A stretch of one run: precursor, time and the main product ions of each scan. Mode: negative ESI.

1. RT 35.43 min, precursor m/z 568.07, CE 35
Peak m/z	INTENSITY
549.10	32
524.53	27
523.39	25
522.65	27
521.48	101
511.00	30
509.01	71
500.90	72
500.21	38
432.79	48
414.51	23
348.85	50
347.93	1000
324.92	61
322.89	25
304.04	110
218.92	37
206.95	195

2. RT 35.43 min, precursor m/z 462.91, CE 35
Peak m/z	INTENSITY
416.94	31
415.88	43
415.24	42
405.91	153
404.81	1000
404.09	223
402.96	42
394.88	72
220.97	47
218.93	66
162.91	26
161.00	22

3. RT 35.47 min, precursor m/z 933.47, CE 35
Peak m/z	INTENSITY
916.30	235
915.31	389
912.07	32
887.35	53
886.44	99
872.23	46
864.59	32
773.61	26
772.34	462
771.32	1000
754.43	106
753.31	257
736.23	26
726.07	262
705.42	27
609.18	77
592.35	32
591.04	28

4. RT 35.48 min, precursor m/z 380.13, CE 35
Peak m/z	INTENSITY
346.07	21
336.89	28
335.85	23
334.69	28
322.83	34
310.71	47
306.00	26
303.12	168
302.04	1000
266.09	50
264.98	490
242.65	36

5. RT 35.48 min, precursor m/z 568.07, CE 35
Peak m/z	INTENSITY
548.14	43
521.95	64
521.26	36
520.35	45
510.76	43
508.64	23
500.94	58
500.33	45
498.78	67
432.75	27
349.07	23
347.93	1000
322.94	21
304.05	154
219.03	26
207.10	151

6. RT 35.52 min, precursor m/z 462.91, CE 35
Peak m/z	INTENSITY
418.77	22
416.98	32
415.85	46
405.75	186
404.82	1000
404.02	203
403.05	25
394.95	23
394.08	36
221.01	29
218.88	46
162.86	34
160.97	24

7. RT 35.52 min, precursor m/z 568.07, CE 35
Peak m/z	INTENSITY
549.67	44
548.70	38
522.64	113
521.67	65
520.70	47
510.81	104
508.78	65
500.71	125
499.68	36
498.62	36
484.29	35
431.79	40
430.43	41
348.37	61
347.70	1000
324.86	68
303.98	241
207.04	332

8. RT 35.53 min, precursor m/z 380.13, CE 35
Peak m/z	INTENSITY
345.99	28
336.97	20
335.87	23
322.88	26
320.88	23
310.80	67
306.09	29
303.16	137
302.05	1000
266.11	49
264.99	366
242.95	47

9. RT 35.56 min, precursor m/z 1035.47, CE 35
Peak m/z	INTENSITY
991.42	1000

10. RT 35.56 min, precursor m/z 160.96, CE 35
Peak m/z	INTENSITY
160.93	1000
131.13	41
125.64	62
124.87	458
119.02	58
114.02	34
112.93	42
98.85	42
72.84	67
58.64	48

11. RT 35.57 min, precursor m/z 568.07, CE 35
Peak m/z	INTENSITY
548.69	28
544.37	31
522.60	121
521.78	69
521.13	71
508.97	42
500.71	132
499.67	38
484.54	25
432.76	29
370.02	27
348.89	51
347.84	1000
322.90	39
305.12	32
304.02	115
218.89	40
207.02	183

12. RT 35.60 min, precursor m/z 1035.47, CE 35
Peak m/z	INTENSITY
991.37	1000

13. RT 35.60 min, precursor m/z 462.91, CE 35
Peak m/z	INTENSITY
417.90	23
416.03	48
405.79	143
404.83	1000
403.90	171
395.03	55
301.19	21
220.96	64
218.98	52
161.01	30

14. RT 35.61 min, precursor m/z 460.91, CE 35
Peak m/z	INTENSITY
415.90	37
415.02	58
413.97	40
403.85	153
402.84	1000
393.76	20
392.95	66
304.05	37
218.97	104
207.04	43
160.98	48

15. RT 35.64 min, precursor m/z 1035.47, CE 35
Peak m/z	INTENSITY
991.35	1000

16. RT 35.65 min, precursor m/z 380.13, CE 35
Peak m/z	INTENSITY
334.50	26
320.74	42
310.99	44
306.03	27
303.07	172
302.08	1000
266.06	78
265.08	373
242.89	21

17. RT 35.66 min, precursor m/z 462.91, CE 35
Peak m/z	INTENSITY
416.83	30
415.90	46
405.82	167
404.82	1000
403.88	146
403.08	41
394.60	58
220.99	44
218.88	57
162.92	32
160.78	31

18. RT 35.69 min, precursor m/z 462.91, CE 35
Peak m/z	INTENSITY
417.89	31
416.02	26
405.90	133
404.85	1000
403.80	119
402.92	83
394.93	40
286.93	26
220.95	53
218.97	54
162.97	26
160.99	20

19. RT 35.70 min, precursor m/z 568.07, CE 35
Peak m/z	INTENSITY
536.05	21
524.66	24
523.22	30
522.48	75
521.50	78
520.24	22
510.75	66
508.56	26
500.56	154
498.62	45
416.75	27
348.93	88
347.81	1000
324.71	20
304.06	184
218.87	32
206.93	244

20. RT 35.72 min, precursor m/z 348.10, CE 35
Peak m/z	INTENSITY
305.05	52
304.04	1000
291.00	381
281.00	27
278.92	65
208.10	46
207.05	936

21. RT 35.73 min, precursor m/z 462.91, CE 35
Peak m/z	INTENSITY
417.08	25
415.80	44
405.87	175
404.82	1000
403.89	124
394.72	40
220.90	61
218.87	66
163.04	31
160.93	24

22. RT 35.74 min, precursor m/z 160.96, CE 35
Peak m/z	INTENSITY
160.94	1000
142.93	43
132.57	33
130.97	113
125.97	85
124.81	509

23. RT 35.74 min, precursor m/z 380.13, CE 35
Peak m/z	INTENSITY
346.17	53
334.81	21
322.93	29
320.92	20
310.81	49
303.00	173
302.01	1000
266.07	29
265.03	352
242.75	42

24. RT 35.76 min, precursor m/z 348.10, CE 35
Peak m/z	INTENSITY
304.97	49
303.99	1000
290.90	363
280.95	25
278.95	58
208.02	51
207.03	935

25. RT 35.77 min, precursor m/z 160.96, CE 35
Peak m/z	INTENSITY
160.90	1000
143.20	25
132.99	61
131.18	47
126.00	66
124.94	796
93.02	97
88.98	87
86.72	22

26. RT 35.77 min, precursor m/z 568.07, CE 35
Peak m/z	INTENSITY
548.73	38
536.16	53
524.16	72
523.01	31
522.10	102
521.20	74
510.78	40
508.91	68
500.86	73
499.82	31
498.79	59
432.35	32
348.95	54
347.91	1000
347.23	61
324.91	42
303.96	296
207.08	126

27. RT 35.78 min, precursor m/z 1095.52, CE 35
Peak m/z	INTENSITY
1075.37	151
1074.44	126
1063.24	86
1058.21	77
1052.31	127
1049.41	407
1048.36	1000
1047.48	262
1046.79	503
1031.35	116
1006.55	124
1004.66	89
959.15	78
947.89	91
933.35	105
931.19	398
909.58	220
850.97	93

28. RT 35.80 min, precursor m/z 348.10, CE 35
Peak m/z	INTENSITY
305.00	90
303.98	991
290.84	423
280.84	32
278.86	70
207.99	53
206.99	1000

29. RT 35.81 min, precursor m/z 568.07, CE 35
Peak m/z	INTENSITY
549.85	76
548.89	46
523.85	39
522.88	39
521.93	62
521.12	38
510.99	56
508.86	41
500.81	95
499.99	42
498.61	108
432.90	67
405.21	46
348.95	50
347.88	1000
304.06	129
218.99	34
207.06	196

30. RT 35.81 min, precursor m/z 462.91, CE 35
Peak m/z	INTENSITY
416.81	27
415.70	60
405.85	181
404.80	1000
403.83	141
402.64	29
394.79	55
393.68	23
220.84	83
218.91	43
161.05	22

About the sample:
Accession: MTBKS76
